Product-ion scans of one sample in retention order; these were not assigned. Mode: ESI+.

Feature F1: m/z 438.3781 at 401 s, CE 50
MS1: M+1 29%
mass/charge  Intensity
-------------------------
56.9185      97
79.3816      91
83.5308      93
101.8303     95
113.0102     100
256.8186     95

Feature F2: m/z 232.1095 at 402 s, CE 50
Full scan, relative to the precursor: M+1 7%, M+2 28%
mass/charge  Intensity
-------------------------
60.9721      10
147.6011     9
197.7912     8
232.1105     100

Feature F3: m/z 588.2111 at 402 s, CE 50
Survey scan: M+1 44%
mass/charge  Intensity
-------------------------
67.9478      68
117.1309     62
177.1487     67
206.9158     85
579.1453     100

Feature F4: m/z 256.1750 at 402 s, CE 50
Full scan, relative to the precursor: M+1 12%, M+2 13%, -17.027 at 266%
mass/charge  Intensity
-------------------------
51.9371      82
54.8988      78
59.9146      82
59.9471      79
71.8948      88
74.8868      84
77.1029      74
79.0235      73
83.9315      82
89.0600      100
92.9384      89
101.8890     81
113.8949     76
133.0874     92
169.0227     87
169.8504     82
185.2364     89
219.1627     79

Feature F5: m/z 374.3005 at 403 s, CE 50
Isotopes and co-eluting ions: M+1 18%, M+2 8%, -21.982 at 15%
mass/charge  Intensity
-------------------------
114.3480     87
254.7800     100

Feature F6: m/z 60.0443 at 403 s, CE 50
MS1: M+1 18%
mass/charge  Intensity
-------------------------
42.0336      2
43.0178      36
60.0443      100

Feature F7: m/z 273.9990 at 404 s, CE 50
mass/charge  Intensity
-------------------------
71.3136      88
109.7743     81
119.2387     75
129.5958     95
158.9723     100

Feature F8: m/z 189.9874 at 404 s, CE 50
mass/charge  Intensity
-------------------------
45.9758      100
46.4197      76
103.8071     69

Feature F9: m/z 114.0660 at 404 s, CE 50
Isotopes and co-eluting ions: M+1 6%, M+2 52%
mass/charge  Intensity
-------------------------
44.0494      100
72.0807      21
111.8623     9
114.0659     94

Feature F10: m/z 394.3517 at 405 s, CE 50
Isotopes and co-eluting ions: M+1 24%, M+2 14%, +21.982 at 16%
mass/charge  Intensity
-------------------------
72.6173      90
120.4369     100
155.7500     81
337.2991     98
340.5720     87

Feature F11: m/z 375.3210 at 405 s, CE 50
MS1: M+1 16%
mass/charge  Intensity
-------------------------
79.9306      95
84.5098      100
117.4146     94

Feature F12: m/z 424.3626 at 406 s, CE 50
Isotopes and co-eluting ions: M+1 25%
mass/charge  Intensity
-------------------------
167.9326     91
182.8040     96
273.0849     100
342.9961     79
388.8973     96

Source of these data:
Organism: Homo sapiens (uninfected)
Instrument: Thermo Orbitrap Exploris 240
Material: red blood cells
Time: 8 h
Health: uninfected
Treatment: vehicle (DMSO)
Sample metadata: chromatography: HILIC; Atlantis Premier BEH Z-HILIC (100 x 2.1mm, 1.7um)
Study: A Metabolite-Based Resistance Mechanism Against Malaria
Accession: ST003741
